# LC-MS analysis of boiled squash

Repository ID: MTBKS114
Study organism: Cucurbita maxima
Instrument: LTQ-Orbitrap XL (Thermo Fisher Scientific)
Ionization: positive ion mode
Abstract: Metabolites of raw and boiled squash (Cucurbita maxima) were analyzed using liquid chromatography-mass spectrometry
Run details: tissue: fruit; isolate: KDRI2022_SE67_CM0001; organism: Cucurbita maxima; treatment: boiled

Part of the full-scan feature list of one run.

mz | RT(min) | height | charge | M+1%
612.074 | 11.82 | 1.2e5 | - | -
635.101 | 11.85 | 7.7e4 | - | -
318.054 | 11.87 | 1.3e5 | - | -
388.109 | 11.90 | 3.9e5 | - | -
269.107 | 11.90 | 1.7e5 | - | -
388.611 | 11.90 | 8.8e4 | - | -
652.080 | 11.93 | 1.1e5 | - | -
208.064 | 11.96 | 2.6e5 | - | -
132.097 | 11.96 | 1.2e5 | - | -
260.197 | 11.96 | 7.2e4 | - | -
339.158 | 11.96 | 6.2e4 | - | -
235.185 | 11.98 | 8.3e4 | 1 | 18
446.151 | 12.01 | 7.4e4 | - | -
176.055 | 12.03 | 4.9e5 | 1 | 6
245.077 | 12.03 | 2.7e5 | - | -
651.096 | 12.03 | 8.7e4 | - | -
166.072 | 12.03 | 8.5e4 | - | -
518.223 | 12.03 | 8.4e4 | - | -
354.176 | 12.03 | 8.4e4 | - | -
326.052 | 12.03 | 7.0e4 | - | -
912.413 | 12.03 | 6.2e4 | 1 | 48
157.086 | 12.03 | 5.8e4 | - | -
175.096 | 12.03 | 5.6e4 | - | -
221.092 | 12.06 | 3.3e5 | 1 | 10
136.076 | 12.06 | 3.0e5 | 1 | 6
113.035 | 12.06 | 2.0e5 | - | -
614.769 | 12.06 | 1.2e5 | 2 | 52
468.146 | 12.06 | 1.1e5 | - | -
158.045 | 12.06 | 1.1e5 | - | -
437.133 | 12.06 | 1.1e5 | - | -
235.175 | 12.06 | 7.8e4 | - | -
235.187 | 12.06 | 6.0e4 | 1 | 25
388.181 | 12.06 | 5.9e4 | - | -
205.064 | 12.08 | 2.4e5 | - | -
636.085 | 12.08 | 2.3e5 | 1 | 19
190.071 | 12.08 | 1.8e5 | - | -
280.139 | 12.08 | 1.4e5 | - | -
916.351 | 12.11 | 5.9e4 | - | -
132.098 | 12.14 | 3.6e5 | - | -
527.128 | 12.14 | 1.6e5 | - | -
158.081 | 12.14 | 1.4e5 | - | -
506.186 | 12.14 | 8.1e4 | 1 | 31
247.129 | 12.14 | 6.0e4 | - | -
384.223 | 12.14 | 5.7e4 | - | -
132.096 | 12.16 | 3.7e5 | 1 | 9
410.202 | 12.16 | 1.1e5 | - | -
342.139 | 12.16 | 7.4e4 | - | -
456.207 | 12.19 | 2.0e5 | 1 | 22
398.202 | 12.19 | 7.8e4 | - | -
522.379 | 12.19 | 7.4e4 | 1 | 31
227.139 | 12.19 | 6.9e4 | - | -
319.150 | 12.21 | 9.9e4 | - | -
1233.795 | 12.21 | 8.1e4 | 1 | 25
175.108 | 12.21 | 6.8e4 | - | -
382.207 | 12.21 | 6.2e4 | - | -
1232.791 | 12.21 | 6.0e4 | - | -
322.106 | 12.23 | 2.2e5 | - | -
516.228 | 12.23 | 1.3e5 | 1 | 23
428.212 | 12.23 | 1.2e5 | - | -
344.134 | 12.23 | 1.1e5 | 1 | 14
132.108 | 12.26 | 1.9e5 | - | -
204.134 | 12.26 | 1.7e5 | - | -
307.186 | 12.26 | 1.3e5 | - | -
458.223 | 12.26 | 1.0e5 | 1 | 18
652.080 | 12.26 | 7.2e4 | - | -
256.093 | 12.28 | 6.1e4 | - | -
240.086 | 12.31 | 2.0e5 | - | -
262.038 | 12.31 | 1.2e5 | - | -
309.118 | 12.31 | 7.9e4 | - | -
330.059 | 12.33 | 1.3e5 | - | -
136.076 | 12.36 | 4.4e5 | 1 | 15
150.077 | 12.36 | 2.3e5 | - | -
338.057 | 12.36 | 1.9e5 | 2 | 21
675.107 | 12.36 | 1.2e5 | 1 | 25
508.202 | 12.36 | 7.2e4 | 1 | 20
659.112 | 12.36 | 6.2e4 | - | -
294.155 | 12.38 | 4.8e5 | 1 | 12
415.171 | 12.38 | 4.4e5 | 1 | 15
188.055 | 12.38 | 2.2e5 | - | -
391.146 | 12.38 | 2.1e5 | 1 | 13
319.161 | 12.38 | 8.0e4 | - | -
526.195 | 12.38 | 6.1e4 | - | -
416.114 | 12.38 | 5.7e4 | - | -
182.077 | 12.41 | 3.4e5 | 1 | 8
182.085 | 12.41 | 2.8e5 | 1 | 8
357.165 | 12.41 | 2.8e5 | 1 | 15
182.088 | 12.41 | 1.7e5 | 1 | 13
363.155 | 12.41 | 1.7e5 | - | -
182.073 | 12.41 | 1.7e5 | - | -
369.129 | 12.41 | 1.3e5 | - | -
102.091 | 12.41 | 7.9e4 | - | -
182.092 | 12.41 | 6.8e4 | - | -
182.095 | 12.41 | 6.6e4 | - | -
582.291 | 12.41 | 5.8e4 | - | -
182.066 | 12.41 | 5.6e4 | - | -
182.086 | 12.43 | 2.1e5 | 1 | 10
308.135 | 12.43 | 1.3e5 | 1 | 14
182.090 | 12.43 | 1.1e5 | - | -
506.187 | 12.43 | 5.8e4 | - | -
471.245 | 12.43 | 5.6e4 | - | -
233.113 | 12.46 | 8.8e4 | - | -
1018.484 | 12.46 | 7.5e4 | - | -
610.212 | 12.46 | 6.4e4 | 1 | 24
235.176 | 12.48 | 6.7e4 | - | -
189.123 | 12.51 | 9.2e4 | - | -
194.067 | 12.53 | 7.3e4 | - | -
439.597 | 12.53 | 5.5e4 | - | -
130.086 | 12.56 | 1.8e5 | - | -
221.149 | 12.56 | 1.5e5 | - | -
287.076 | 12.56 | 6.5e4 | - | -
304.150 | 12.56 | 5.7e4 | - | -
517.177 | 12.58 | 3.6e5 | 1 | 20
281.074 | 12.58 | 7.7e4 | - | -
446.151 | 12.61 | 4.3e5 | 1 | 15
133.099 | 12.61 | 2.0e5 | 1 | 10
867.366 | 12.61 | 8.4e4 | 1 | 46
198.074 | 12.61 | 7.7e4 | - | -
314.091 | 12.63 | 2.8e5 | - | -
939.458 | 12.63 | 1.2e5 | 2 | 89
262.038 | 12.63 | 1.2e5 | - | -
478.228 | 12.63 | 6.9e4 | 1 | 24
648.271 | 12.63 | 6.2e4 | 1 | 36
206.102 | 12.65 | 1.2e5 | - | -
382.207 | 12.68 | 1.6e5 | 1 | 15
1232.791 | 12.68 | 6.8e4 | 1 | 80
268.116 | 12.68 | 5.5e4 | - | -
132.109 | 12.70 | 2.7e5 | 1 | 12
136.062 | 12.70 | 2.7e5 | - | -
136.061 | 12.70 | 2.3e5 | - | -
132.094 | 12.70 | 2.2e5 | - | -
132.107 | 12.70 | 1.7e5 | - | -
132.080 | 12.70 | 1.1e5 | - | -
132.089 | 12.70 | 1.1e5 | - | -
522.379 | 12.70 | 5.9e4 | - | -
268.111 | 12.73 | 2.6e5 | - | -
268.096 | 12.73 | 2.4e5 | - | -
456.207 | 12.73 | 6.7e4 | - | -
138.091 | 12.76 | 1.5e5 | - | -
152.057 | 12.76 | 1.1e5 | - | -
390.212 | 12.76 | 9.7e4 | - | -
121.065 | 12.76 | 9.1e4 | - | -
342.139 | 12.78 | 1.1e5 | - | -
292.139 | 12.81 | 1.0e5 | - | -
380.112 | 12.81 | 7.1e4 | - | -
233.149 | 12.83 | 4.4e5 | 1 | 10
127.039 | 12.83 | 4.2e5 | - | -
237.087 | 12.83 | 3.7e5 | 1 | 10
471.245 | 12.83 | 1.3e5 | 1 | 21
699.233 | 12.86 | 1.7e5 | 1 | 21
102.091 | 12.86 | 1.5e5 | - | -
268.139 | 12.86 | 1.3e5 | - | -
756.278 | 12.86 | 1.3e5 | 1 | 32
1017.982 | 12.86 | 1.1e5 | 2 | 99
529.207 | 12.86 | 9.6e4 | 1 | 19
296.170 | 12.86 | 9.2e4 | - | -
364.160 | 12.86 | 8.7e4 | - | -
253.123 | 12.86 | 7.8e4 | - | -
1024.415 | 12.86 | 7.7e4 | 1 | 41
280.088 | 12.86 | 7.6e4 | 2 | 21
253.120 | 12.86 | 5.6e4 | - | -
707.273 | 12.86 | 5.6e4 | - | -
291.084 | 12.89 | 4.3e5 | 1 | 11
527.231 | 12.89 | 1.7e5 | 1 | 24
217.107 | 12.89 | 1.5e5 | - | -
668.262 | 12.89 | 1.5e5 | - | -
276.113 | 12.89 | 1.2e5 | 1 | 12
416.113 | 12.89 | 1.1e5 | - | -
272.101 | 12.89 | 1.0e5 | 2 | 34
416.171 | 12.89 | 6.1e4 | - | -
398.162 | 12.89 | 5.7e4 | - | -
578.194 | 12.92 | 2.9e5 | 1 | 22
512.197 | 12.97 | 1.4e5 | - | -
191.103 | 12.97 | 5.8e4 | - | -
446.152 | 13.00 | 2.6e5 | 1 | 17
474.160 | 13.00 | 8.2e4 | - | -
201.033 | 13.00 | 6.0e4 | - | -
194.117 | 13.00 | 5.9e4 | - | -
459.600 | 13.00 | 5.5e4 | 2 | 28
152.057 | 13.03 | 5.2e5 | 1 | 6
272.088 | 13.06 | 2.1e5 | - | -
567.190 | 13.06 | 1.2e5 | - | -
285.096 | 13.06 | 8.8e4 | - | -
892.373 | 13.06 | 7.8e4 | 1 | 35
186.076 | 13.06 | 7.5e4 | - | -
261.144 | 13.06 | 6.4e4 | - | -
259.129 | 13.06 | 6.3e4 | - | -
440.089 | 13.06 | 6.1e4 | - | -
295.102 | 13.06 | 5.8e4 | - | -
267.097 | 13.08 | 1.2e5 | - | -
400.182 | 13.08 | 5.7e4 | - | -
190.071 | 13.11 | 9.7e4 | - | -
233.113 | 13.14 | 2.5e5 | 1 | 7
210.076 | 13.14 | 1.4e5 | - | -
590.124 | 13.14 | 6.9e4 | 1 | 18
384.223 | 13.17 | 3.2e5 | 1 | 15
255.095 | 13.17 | 1.7e5 | - | -
253.121 | 13.17 | 1.0e5 | - | -
276.113 | 13.19 | 2.5e5 | 1 | 11
574.129 | 13.19 | 2.4e5 | 1 | 20
217.107 | 13.19 | 2.1e5 | 1 | 10
